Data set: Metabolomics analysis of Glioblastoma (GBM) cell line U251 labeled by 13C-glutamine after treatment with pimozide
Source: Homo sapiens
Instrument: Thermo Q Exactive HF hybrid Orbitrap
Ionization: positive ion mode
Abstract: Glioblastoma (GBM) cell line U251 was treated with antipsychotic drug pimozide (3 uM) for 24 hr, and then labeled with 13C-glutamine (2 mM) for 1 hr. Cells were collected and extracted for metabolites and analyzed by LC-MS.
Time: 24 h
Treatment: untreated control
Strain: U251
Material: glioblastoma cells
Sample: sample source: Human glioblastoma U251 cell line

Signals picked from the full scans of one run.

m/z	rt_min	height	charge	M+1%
311.255	21.31	5.3e5	-	-
289.273	21.31	3.8e5	1	17
306.299	21.31	2.8e5	1	20
419.315	21.45	1.5e5	-	-
420.332	21.48	3.5e5	1	25
388.253	21.53	3.7e5	1	18
432.279	21.53	3.0e5	1	23
344.227	21.53	3.7e5	1	18
300.201	21.53	2.7e5	-	-
64.016	21.53	2.5e5	-	-
550.629	21.53	2.3e5	-	-
476.306	21.53	2.1e5	1	24
416.373	21.53	1.5e5	1	29
763.601	21.56	6.6e5	1	49
409.270	21.56	2.5e5	-	-
95.517	21.56	1.6e5	-	-
256.263	21.57	1.5e5	1	15
270.279	21.60	3.6e5	1	20
554.174	21.69	7.8e5	1	49
371.100	21.69	1.6e5	1	38
226.180	21.74	3.0e5	1	11
228.195	21.75	1.6e5	1	16
461.328	21.76	2.0e5	-	-
537.535	21.81	1.9e5	1	38
226.180	21.87	2.1e5	1	14
244.190	21.88	1.7e5	-	-
228.195	21.88	2.8e5	1	14
284.294	21.95	2.0e5	1	23
536.165	21.95	1.9e5	1	51
345.151	21.95	1.8e5	-	-
332.294	21.95	1.5e5	-	-
329.156	22.01	1.7e5	-	-
610.181	22.04	2.1e5	1	55
406.328	22.04	1.7e5	-	-
384.346	22.05	2.0e5	-	-
338.341	22.08	2.5e5	1	23
107.966	22.11	1.0e6	-	-
326.875	22.11	4.8e5	-	-
88.112	22.11	4.2e5	-	-
316.847	22.11	2.2e5	-	-
138.091	22.11	1.1e6	-	-
202.180	22.11	8.4e5	-	-
284.910	22.11	7.9e5	-	-
113.071	22.11	7.4e5	-	-
154.122	22.11	6.7e5	-	-
230.938	22.11	6.5e5	-	-
488.872	22.11	6.4e5	-	-
243.941	22.11	6.4e5	-	-
317.901	22.11	5.4e5	-	-
120.102	22.11	5.1e5	-	-
139.050	22.11	5.0e5	-	-
187.144	22.11	4.7e5	-	-
252.876	22.11	4.6e5	-	-
110.096	22.11	4.5e5	-	-
123.091	22.11	4.4e5	-	-
277.909	22.11	4.3e5	-	-
320.863	22.11	4.2e5	-	-
138.127	22.11	4.1e5	-	-
174.148	22.11	4.0e5	-	-
121.039	22.11	3.9e5	-	-
354.893	22.11	3.7e5	-	-
60.081	22.11	3.6e5	-	-
305.156	22.11	3.3e5	-	-
192.138	22.11	3.0e5	-	-
86.096	22.11	2.9e5	-	-
242.925	22.11	2.8e5	-	-
87.055	22.11	2.8e5	-	-
165.113	22.11	2.7e5	-	-
311.928	22.11	2.5e5	-	-
94.065	22.11	2.3e5	-	-
114.066	22.11	2.3e5	-	-
184.169	22.11	2.2e5	-	-
291.925	22.11	2.0e5	-	-
286.906	22.11	1.9e5	-	-
133.960	22.11	1.9e5	-	-
250.093	22.11	1.9e5	-	-
379.915	22.11	1.8e5	-	-
152.107	22.11	1.8e5	-	-
170.117	22.11	1.7e5	-	-
96.044	22.11	1.6e5	-	-
128.107	22.11	1.5e5	-	-
498.901	22.12	1.1e6	-	-
308.954	22.12	1.1e6	-	-
261.130	22.12	9.7e5	-	-
213.146	22.12	9.1e5	1	8
161.596	22.12	8.8e5	2	23
222.112	22.12	7.9e5	-	-
100.112	22.12	7.6e5	-	-
249.914	22.12	6.5e5	-	-
265.111	22.12	6.3e5	-	-
566.887	22.12	6.1e5	-	-
147.053	22.12	6.0e5	-	-
131.961	22.12	4.6e5	-	-
83.060	22.12	4.6e5	-	-
376.876	22.12	3.9e5	-	-
88.050	22.12	3.5e5	-	-
331.917	22.12	3.3e5	-	-
296.865	22.12	3.2e5	-	-
132.076	22.12	2.9e5	-	-
310.882	22.12	2.8e5	-	-
298.861	22.12	2.7e5	-	-
132.102	22.12	2.4e5	-	-
378.869	22.12	2.1e5	-	-
374.881	22.12	9.4e5	-	-
456.885	22.12	9.2e5	-	-
334.926	22.12	7.7e5	-	-
442.868	22.12	6.4e5	-	-
402.913	22.12	6.3e5	-	-
72.081	22.12	5.3e5	-	-
524.871	22.12	3.5e5	-	-
151.096	22.12	3.4e5	-	-
280.954	22.12	3.3e5	-	-
268.933	22.12	7.9e5	-	-
225.962	22.12	7.8e5	-	-
209.013	22.12	7.8e5	-	-
183.993	22.12	7.0e5	-	-
400.852	22.12	6.4e5	-	-
240.902	22.12	6.0e5	-	-
373.892	22.12	5.5e5	-	-
387.908	22.12	5.0e5	-	-
375.887	22.12	4.9e5	-	-
89.107	22.12	4.6e5	-	-
416.864	22.12	4.4e5	-	-
414.869	22.12	4.3e5	-	-
402.848	22.12	4.2e5	-	-
239.149	22.12	4.1e5	-	-
204.993	22.12	4.0e5	-	-
145.979	22.12	3.1e5	-	-
146.165	22.12	2.7e5	-	-
127.967	22.12	2.6e5	-	-
213.942	22.12	2.4e5	-	-
354.931	22.12	2.2e5	-	-
178.949	22.12	2.2e5	-	-
72.362	22.12	2.2e5	-	-
346.931	22.12	9.9e5	-	-
188.978	22.12	9.5e5	-	-
142.991	22.12	8.6e5	-	-
319.920	22.12	8.3e5	-	-
156.990	22.12	7.4e5	-	-
125.972	22.12	6.7e5	-	-
211.946	22.12	6.7e5	-	-
348.926	22.12	6.4e5	-	-
332.915	22.12	5.7e5	-	-
114.016	22.12	5.1e5	-	-
176.953	22.12	5.1e5	-	-
131.533	22.12	5.0e5	-	-
133.930	22.12	5.0e5	-	-
90.526	22.12	4.7e5	-	-
337.931	22.12	4.6e5	-	-
185.998	22.12	4.6e5	-	-
360.946	22.12	4.2e5	-	-
311.894	22.12	4.1e5	-	-
182.962	22.12	3.9e5	-	-
350.875	22.12	3.8e5	-	-
293.884	22.12	3.7e5	-	-
346.880	22.12	3.5e5	-	-
348.876	22.12	3.3e5	-	-
332.865	22.12	3.1e5	-	-
364.891	22.12	2.9e5	-	-
352.871	22.12	2.7e5	-	-
226.012	22.12	2.6e5	-	-
366.887	22.12	2.6e5	-	-
190.978	22.12	2.5e5	-	-
185.982	22.12	2.2e5	-	-
343.922	22.12	2.1e5	-	-
256.175	22.12	1.9e5	-	-
305.904	22.12	1.1e6	-	-
126.967	22.12	1.1e6	-	-
145.954	22.12	1.1e6	-	-
109.019	22.12	1.1e6	-	-
89.002	22.12	1.0e6	-	-
101.011	22.12	9.4e5	-	-
140.961	22.12	9.1e5	-	-
119.957	22.12	8.8e5	-	-
323.914	22.12	7.8e5	-	-
102.508	22.12	7.8e5	-	-
140.975	22.12	7.7e5	-	-
124.964	22.12	7.4e5	-	-
114.956	22.12	5.9e5	-	-
97.953	22.12	5.7e5	-	-
309.898	22.12	5.6e5	-	-
79.997	22.12	5.3e5	-	-
325.910	22.12	5.0e5	-	-
99.969	22.12	4.9e5	-	-
291.889	22.12	4.7e5	-	-
200.973	22.12	4.6e5	-	-
163.965	22.12	4.6e5	-	-
79.018	22.12	4.5e5	-	-
128.963	22.12	4.4e5	-	-
110.016	22.12	4.4e5	-	-
106.520	22.12	3.9e5	-	-
82.537	22.12	3.3e5	-	-
69.994	22.12	3.2e5	-	-
339.926	22.12	3.0e5	-	-
102.954	22.12	3.0e5	-	-
126.960	22.12	2.9e5	-	-
125.986	22.12	2.9e5	-	-
169.984	22.12	2.7e5	-	-
107.517	22.12	2.3e5	-	-
109.016	22.12	1.5e5	-	-
154.977	22.13	1.0e6	-	-
112.967	22.13	9.4e5	-	-
98.007	22.13	5.6e5	-	-
120.965	22.13	3.3e5	-	-
179.978	22.13	3.2e5	-	-
86.505	22.13	2.8e5	-	-
117.523	22.13	2.3e5	-	-
264.878	22.13	1.9e5	-	-
96.972	22.13	1.8e5	-	-
98.515	22.13	1.8e5	-	-
181.988	22.13	7.5e5	-	-
196.004	22.13	5.7e5	-	-
195.993	22.13	5.5e5	-	-
224.989	22.13	2.6e5	-	-
317.921	22.13	1.7e5	-	-
315.928	22.13	1.6e5	-	-
201.975	22.13	1.5e5	-	-
146.019	22.13	2.2e5	-	-
153.993	22.13	1.8e5	-	-
167.013	22.13	1.5e5	-	-
89.071	22.14	1.9e5	-	-
174.957	22.14	6.9e5	-	-
92.037	22.14	4.1e5	-	-
87.004	22.14	2.3e5	-	-
154.967	22.15	4.1e5	-	-
348.069	22.15	1.8e5	-	-
126.972	22.16	1.7e5	-	-
74.096	22.20	3.0e5	-	-
172.956	22.21	4.4e5	-	-
131.929	22.21	2.8e5	-	-
69.045	22.21	3.2e5	-	-
74.096	22.23	2.8e5	-	-
84.081	22.38	3.1e5	-	-
103.955	22.41	4.4e5	-	-
371.314	22.42	3.1e5	-	-
393.290	22.42	3.0e5	-	-
61.028	22.47	4.0e5	-	-
121.966	22.47	3.1e5	-	-
105.954	22.47	1.9e5	-	-
110.020	22.50	9.3e5	-	-
74.096	22.50	2.5e5	-	-
123.964	22.50	1.5e5	-	-
195.005	22.58	3.3e5	-	-
87.004	22.60	2.2e5	-	-
171.989	22.63	2.6e5	-	-
180.989	22.63	2.4e5	-	-
332.922	22.63	1.9e5	-	-
158.961	22.63	1.8e5	-	-
89.507	22.63	1.7e5	-	-
315.919	22.63	1.6e5	-	-
190.987	22.65	1.6e5	-	-
111.984	22.66	3.0e5	-	-
72.937	22.66	1.8e5	-	-
97.969	22.74	1.0e6	1	1
319.914	22.75	1.6e5	-	-
132.958	22.76	4.0e5	-	-
173.961	22.76	1.9e5	-	-
114.947	22.76	1.9e5	-	-
305.899	22.76	1.8e5	-	-
153.979	22.76	7.8e5	-	-
172.977	22.76	7.3e5	-	-
156.978	22.76	5.2e5	-	-
131.974	22.76	3.3e5	-	-
191.971	22.76	3.1e5	-	-
318.906	22.76	1.8e5	-	-
301.904	22.76	3.2e5	-	-
99.014	22.76	3.1e5	-	-
97.514	22.76	3.0e5	-	-
111.968	22.76	2.1e5	-	-
174.988	22.76	2.0e5	-	-
139.963	22.78	2.6e5	-	-
287.888	22.79	2.7e5	-	-
154.990	22.79	4.8e5	-	-
138.995	22.79	3.6e5	-	-
61.028	22.90	4.7e5	-	-
74.096	23.15	2.4e5	-	-
74.096	23.18	2.3e5	-	-
74.096	23.26	2.4e5	-	-
84.081	24.08	2.9e5	-	-
84.081	24.19	2.8e5	1	8
84.081	24.33	2.7e5	-	-
84.081	24.82	2.7e5	-	-
84.081	24.96	2.7e5	-	-
